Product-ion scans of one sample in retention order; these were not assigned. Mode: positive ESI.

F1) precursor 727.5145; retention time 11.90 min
Intense	727.5079
Moderate	685.4352, 362.9224, 686.4437, 427.3213, 657.3624, 724.6473, 311.2147, 592.8013, 314.9792
Faint	107.9646, 226.9502, 294.9627, 406.9141, 706.4776, 270.9741, 388.8543, 189.0912, 488.1375, 581.3983, 725.9290, 290.2070, 309.1782, 460.3167, 524.9838, 614.8680, 669.6102, 186.0873

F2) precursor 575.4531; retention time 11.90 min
Intense	575.4551, 158.9674, 573.3423, 572.5741
Moderate	573.4003, 372.1638, 573.4532, 170.1232, 174.0682, 371.1658, 321.1087, 573.8394, 521.1961, 305.1773, 492.5671, 558.6628, 241.2730, 335.2446, 513.4781, 537.0262, 215.0692, 219.0628, 245.9417, 201.0337, 336.3058, 520.0518, 226.9515, 334.2505

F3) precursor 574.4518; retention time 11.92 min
Intense	158.9649, 300.9955, 572.5870, 571.3173, 572.5143, 226.9502, 530.5246, 334.2253, 268.9697, 106.9456, 505.2949, 299.1339, 305.9011, 570.7228, 336.9195, 151.0354, 507.2917, 571.4443
Moderate	285.0934, 294.9253, 442.9054, 534.4883, 544.2872, 437.4064, 494.9953, 529.4528, 316.1886, 352.7435

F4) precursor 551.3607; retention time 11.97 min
Intense	508.5444
Moderate	509.5431, 551.3563, 481.2592, 256.2619, 519.3300, 549.4712, 284.2939, 142.9550
Faint	263.1812, 346.9768, 185.1382, 435.8047, 324.3549, 486.5560, 548.3414, 433.0090, 447.2209, 549.0001, 282.2751, 465.5336, 283.3282, 255.2890, 324.3298, 503.2871, 548.6504, 548.8555, 478.5294

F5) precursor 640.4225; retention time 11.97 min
Intense	640.4135
Moderate	637.4165, 165.0197, 636.6627, 638.6060, 305.1632, 569.3044, 637.5203, 500.8745, 636.7070, 368.0286, 368.1852, 462.2356, 163.0849, 282.3108, 283.2578, 226.9521, 358.2102, 583.3767, 638.2405, 530.5287, 108.0825, 362.9234, 570.3220, 598.5806, 638.4041, 294.9317, 573.3972

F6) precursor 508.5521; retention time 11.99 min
Intense	256.2639
Moderate	505.5273, 506.5319, 492.4680, 284.2982, 208.2010, 311.1889, 242.2908, 261.1350, 443.3013, 441.2421, 216.9198, 404.8796, 274.2887, 294.9308, 506.4265, 256.2968, 285.3039, 421.2238, 128.1063, 391.2800, 186.8367, 505.4494, 282.3098, 299.3115, 371.1598, 381.2008, 200.1056

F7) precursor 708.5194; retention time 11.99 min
Intense	495.2681, 663.4523, 439.2019, 551.3244
Moderate	708.5114, 496.2729, 664.4571, 607.4025, 226.9542, 552.3204, 608.3940, 705.4728, 553.3290, 705.3961, 494.7850, 640.4261, 440.1945, 638.4263, 706.1522
Faint	507.1191, 265.9650, 366.1666, 706.4817, 536.2817, 536.5768, 90.9751, 234.9276, 320.8650

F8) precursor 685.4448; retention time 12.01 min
Intense	685.4350
Faint	683.4342, 226.9471, 617.5813, 584.4238, 671.4368, 483.9464, 584.2891, 376.2166, 628.7917, 676.8781, 683.5315, 388.8474, 567.8669, 440.2022, 680.9177, 616.5582, 660.7991, 307.0986, 624.3779, 654.4909, 367.3294, 616.3868, 177.1189, 308.2506, 344.9512, 363.9197, 395.2271

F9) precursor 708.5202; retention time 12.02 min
Intense	495.2626, 708.5099, 663.4515
Moderate	551.3269, 496.2653, 439.1998, 664.4583, 552.3313, 607.3891
Faint	608.3885, 665.4520, 497.2692, 440.2028, 553.3355, 383.1416, 226.9527, 498.2730, 705.4927, 441.2202, 609.3931, 706.4044, 666.4744, 363.1675, 310.8523, 158.9612, 362.9267, 551.2675, 493.4671

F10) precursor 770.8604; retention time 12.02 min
Intense	226.9499
Moderate	498.8991, 430.9112, 362.9279, 566.8792, 108.0803, 702.8679
Faint	423.1913, 499.9007, 264.1242, 634.8774, 158.9609, 271.1306, 636.4304, 111.0864, 441.7778, 137.0142, 720.9105, 689.4613, 768.5798, 294.9469, 363.9232, 397.3308, 441.2498, 235.1261, 242.9200, 265.9646, 125.1080

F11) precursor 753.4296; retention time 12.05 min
Intense	685.4385
Moderate	686.4333, 711.3867, 687.4355, 709.3801, 750.5317
Faint	712.3798, 616.5601, 345.0187, 534.3729, 216.9412, 417.9234, 365.1443, 430.9142, 710.3928, 580.4581, 619.5438, 584.4447, 292.1597, 419.7524, 481.2676, 540.8841, 284.8177, 619.9714, 632.8724, 94.0694, 226.9516, 424.2863

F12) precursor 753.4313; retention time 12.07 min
Intense	685.4365
Moderate	686.4375, 753.4294, 226.9510, 709.3814, 94.0678, 687.4475, 711.3731
Faint	566.9544, 710.3856, 430.9186, 90.9794, 495.2614, 712.3730, 737.5093, 641.7612, 684.4400, 676.4048, 686.5379, 208.9495, 570.7756, 713.3669, 230.0342, 240.2450, 257.0748, 357.8758, 569.9818, 669.4866

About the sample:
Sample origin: Cyanobacteria
Acquired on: maXis
Preparation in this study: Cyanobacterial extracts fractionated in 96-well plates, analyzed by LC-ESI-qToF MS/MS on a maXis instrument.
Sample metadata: method: LC-ESI-qToF MS/MS, maXis
Study: Cyanobacteria
